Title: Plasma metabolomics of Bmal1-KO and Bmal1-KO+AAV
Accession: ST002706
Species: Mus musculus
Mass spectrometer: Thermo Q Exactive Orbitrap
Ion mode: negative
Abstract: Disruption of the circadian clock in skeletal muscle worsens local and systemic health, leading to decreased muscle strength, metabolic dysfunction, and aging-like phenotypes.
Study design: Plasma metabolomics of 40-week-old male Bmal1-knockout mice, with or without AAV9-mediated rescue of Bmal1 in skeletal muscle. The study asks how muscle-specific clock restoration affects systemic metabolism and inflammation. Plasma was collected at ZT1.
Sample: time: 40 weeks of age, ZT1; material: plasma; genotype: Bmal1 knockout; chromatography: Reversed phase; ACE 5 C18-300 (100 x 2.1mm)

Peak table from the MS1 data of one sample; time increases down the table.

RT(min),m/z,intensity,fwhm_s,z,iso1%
6.29,215.103,2.1e5,4,1,12
6.29,130.014,9.2e4,52,-,-
6.30,113.024,1.5e5,6,-,-
6.30,143.035,8.4e4,6,-,-
6.30,222.030,4.0e5,6,-,-
6.30,570.212,1.0e5,4,1,33
6.30,419.119,6.1e5,4,1,22
6.30,169.088,3.4e5,3,-,-
6.30,689.285,3.1e5,4,-,-
6.30,72.008,1.3e5,2,-,-
6.30,414.106,7.7e4,4,-,-
6.31,214.072,3.6e5,3,1,11
6.31,329.150,3.3e5,3,1,19
6.31,196.061,2.9e5,3,-,-
6.31,357.152,2.6e5,4,1,15
6.31,397.124,1.6e5,4,1,33
6.31,153.065,1.1e5,3,-,-
6.31,718.238,1.0e5,3,1,42
6.31,538.193,9.8e4,4,1,18
6.31,103.003,9.5e4,44,-,-
6.31,129.019,9.1e4,6,-,-
6.31,127.040,8.8e4,4,-,-
6.31,152.071,8.5e4,2,-,-
6.31,548.147,8.1e4,4,1,20
6.31,238.079,6.5e5,5,1,6
6.31,180.066,6.4e5,3,1,13
6.31,712.219,4.8e5,3,1,42
6.31,100.004,2.4e5,78,-,-
6.31,162.056,1.6e5,5,-,-
6.31,345.129,1.0e5,2,-,-
6.31,464.202,9.6e4,2,-,-
6.31,564.192,7.3e5,4,1,33
6.31,117.019,4.7e5,4,1,4
6.31,164.290,3.2e5,2,-,-
6.31,260.059,2.1e5,4,-,-
6.31,368.033,2.0e5,7,-,-
6.31,470.078,1.6e5,4,1,32
6.31,690.289,1.2e5,4,-,-
6.31,163.857,1.1e5,2,-,-
6.31,90.027,1.1e5,11,-,-
6.31,589.151,9.7e4,4,1,44
6.32,445.119,3.3e5,5,-,-
6.32,413.102,3.2e5,4,-,-
6.32,163.850,2.0e5,1,-,-
6.32,429.074,1.9e5,4,1,24
6.32,210.077,1.9e5,4,-,-
6.32,247.075,1.2e5,2,-,-
6.32,248.033,3.1e5,5,-,-
6.32,487.106,1.7e5,5,-,-
6.32,224.027,1.3e5,6,-,-
6.32,481.089,9.3e4,5,1,17
6.32,248.114,8.2e4,5,-,-
6.32,593.145,7.9e4,4,-,-
6.32,294.029,5.5e5,6,1,12
6.32,206.996,2.1e5,3,-,-
6.32,278.051,1.6e5,7,-,-
6.32,685.271,1.5e5,4,1,16
6.33,159.066,1.2e5,5,-,-
6.33,72.008,1.1e5,2,-,-
6.33,72.992,1.6e5,48,-,-
6.33,298.040,7.7e4,2,-,-
6.33,322.096,5.7e5,2,1,15
6.33,390.083,1.2e5,2,1,17
6.33,265.119,1.0e5,2,-,-
6.34,230.103,3.4e5,2,1,16
6.34,273.064,8.6e4,2,-,-
6.34,232.118,4.0e5,2,1,10
6.34,310.001,1.6e5,8,1,14
6.35,362.016,8.5e4,8,1,16
6.36,434.156,6.4e5,2,1,25
6.36,187.061,1.0e5,3,-,-
6.36,142.087,5.9e5,3,1,9
6.36,269.077,4.1e5,2,1,13
6.36,137.035,4.0e5,2,1,7
6.36,305.054,2.3e5,2,1,9
6.36,169.098,5.6e5,3,-,-
6.37,383.070,2.2e5,2,1,15
6.37,466.171,4.4e5,2,1,26
6.37,359.109,1.3e5,2,1,16
6.37,439.183,1.1e5,2,-,-
6.37,237.085,9.5e4,3,-,-
6.38,471.198,1.7e5,2,1,26
6.39,337.069,4.0e5,3,1,15
6.39,301.092,2.4e5,3,1,13
6.40,391.124,2.7e5,3,1,19
6.40,415.085,1.8e5,3,1,17
6.41,141.019,2.3e5,3,1,5
6.42,340.103,3.6e5,3,1,17
6.42,394.111,1.7e5,5,1,19
6.42,236.092,2.6e5,4,1,12
6.43,210.077,1.4e5,3,1,12
6.44,307.041,1.5e5,3,1,12
6.44,365.121,1.2e5,3,1,20
6.44,359.120,9.4e4,2,1,16
6.44,256.044,9.1e4,3,-,-
6.44,283.080,1.4e5,3,1,15
6.44,109.066,8.1e4,3,-,-
6.45,239.053,5.2e5,3,1,10
6.46,198.936,1.1e5,56,-,-
6.48,220.065,4.1e5,3,1,10
6.49,351.096,1.1e5,2,1,15
6.49,257.078,3.5e5,2,1,11
6.49,285.061,1.7e5,3,1,15
6.49,259.118,1.3e5,4,1,14
6.49,303.083,1.0e5,2,1,15
6.50,227.065,3.9e5,3,1,8
6.50,202.018,2.6e5,3,1,8
6.50,167.021,1.1e5,2,-,-
6.50,237.063,1.0e5,3,1,8
6.50,180.899,1.8e5,1,-,-
6.50,343.994,1.1e5,1,-,-
6.50,136.910,8.4e4,1,-,-
6.51,315.072,3.5e5,3,1,15
6.52,130.087,5.6e5,3,1,6
6.52,268.116,8.7e4,3,1,13
6.52,374.077,1.6e5,2,1,15
6.52,209.049,1.6e5,3,1,12
6.52,200.129,8.8e4,3,1,14
6.54,188.056,8.5e4,4,-,-
6.55,144.066,1.4e5,7,-,-
6.55,224.999,1.1e5,11,-,-
6.55,201.038,1.1e5,5,-,-
6.56,275.065,6.3e5,3,1,13
6.56,343.052,1.3e5,3,1,15
6.56,207.931,1.2e5,56,-,-
6.56,258.038,1.0e5,3,1,12
6.56,132.868,9.8e4,17,-,-
6.56,146.061,9.7e4,3,-,-
6.56,144.045,8.0e4,3,-,-
6.56,180.899,7.9e4,1,-,-
6.56,157.012,4.0e5,19,-,-
6.57,174.002,8.0e4,14,-,-
6.57,234.098,8.8e4,3,1,10
6.58,229.119,3.2e5,3,1,10
6.58,158.082,3.1e5,3,1,8
6.58,239.078,9.4e4,2,-,-
6.59,221.103,1.2e5,2,1,10
6.60,250.108,8.1e4,3,1,16
6.61,180.066,2.3e5,3,1,10
6.62,283.068,2.6e5,2,1,13
6.63,190.928,6.9e5,5,-,-
6.63,146.938,6.1e5,6,-,-
6.63,180.899,8.2e4,2,-,-
6.63,102.948,8.1e4,4,-,-
6.63,156.066,1.4e5,2,1,6
6.65,246.991,1.8e5,4,1,8
6.65,347.096,1.5e5,3,1,19
6.65,198.077,7.6e4,3,1,13
6.65,301.092,1.8e5,3,1,14
6.65,293.054,1.1e5,2,1,13
6.66,303.083,4.7e5,3,1,11
6.66,274.129,1.1e5,2,1,17
6.66,371.070,1.1e5,2,1,13
6.66,264.000,1.2e5,3,1,9
6.66,134.865,8.8e4,18,-,-
6.67,167.046,7.8e4,3,1,7
6.67,243.134,1.1e5,2,-,-
6.68,301.056,2.6e5,2,-,-
6.68,206.972,8.5e4,86,-,-
6.68,306.155,8.3e4,2,1,12
6.69,141.030,1.1e5,66,-,-
6.69,331.114,6.5e5,3,1,13
6.69,355.075,5.8e5,4,1,16
6.69,84.008,1.9e5,60,-,-
6.70,354.078,3.9e5,3,-,-
6.70,125.035,3.1e5,3,1,7
6.70,149.024,2.4e5,5,1,10
6.70,317.099,8.0e4,3,-,-
6.70,161.082,7.7e4,2,-,-
6.70,459.195,4.5e5,2,-,-
6.70,330.117,1.3e5,3,-,-
6.70,437.213,6.2e5,2,1,21
6.70,254.080,1.8e5,2,1,11
6.70,88.003,1.7e5,80,-,-
6.70,88.040,1.7e5,3,-,-
6.70,146.082,1.5e5,2,1,4
6.70,348.061,1.1e5,2,1,21
6.71,276.062,2.1e5,3,-,-
6.71,422.066,8.4e4,3,-,-
6.71,188.093,8.2e4,4,-,-
6.71,204.087,8.4e4,3,-,-
6.72,244.119,2.3e5,3,1,13
6.72,143.035,7.9e4,5,-,-
6.74,222.096,1.7e5,3,1,13
6.74,219.077,1.4e5,3,1,13
6.75,265.082,1.4e5,2,1,16
6.76,281.089,1.5e5,2,1,11
6.77,296.100,4.7e5,3,1,13
6.77,294.084,2.9e5,2,1,13
6.78,200.129,3.3e5,3,1,9
6.78,268.116,2.4e5,3,1,15
6.78,248.078,1.6e5,2,1,10
6.78,142.087,4.3e5,3,1,7
6.78,169.098,4.0e5,3,1,8
6.78,237.085,1.7e5,3,-,-
6.79,152.035,1.1e5,3,1,7
6.80,327.094,3.3e5,2,1,15
6.81,365.135,1.3e5,3,1,22
6.81,149.046,8.0e4,3,-,-
6.81,244.028,6.1e5,3,1,10
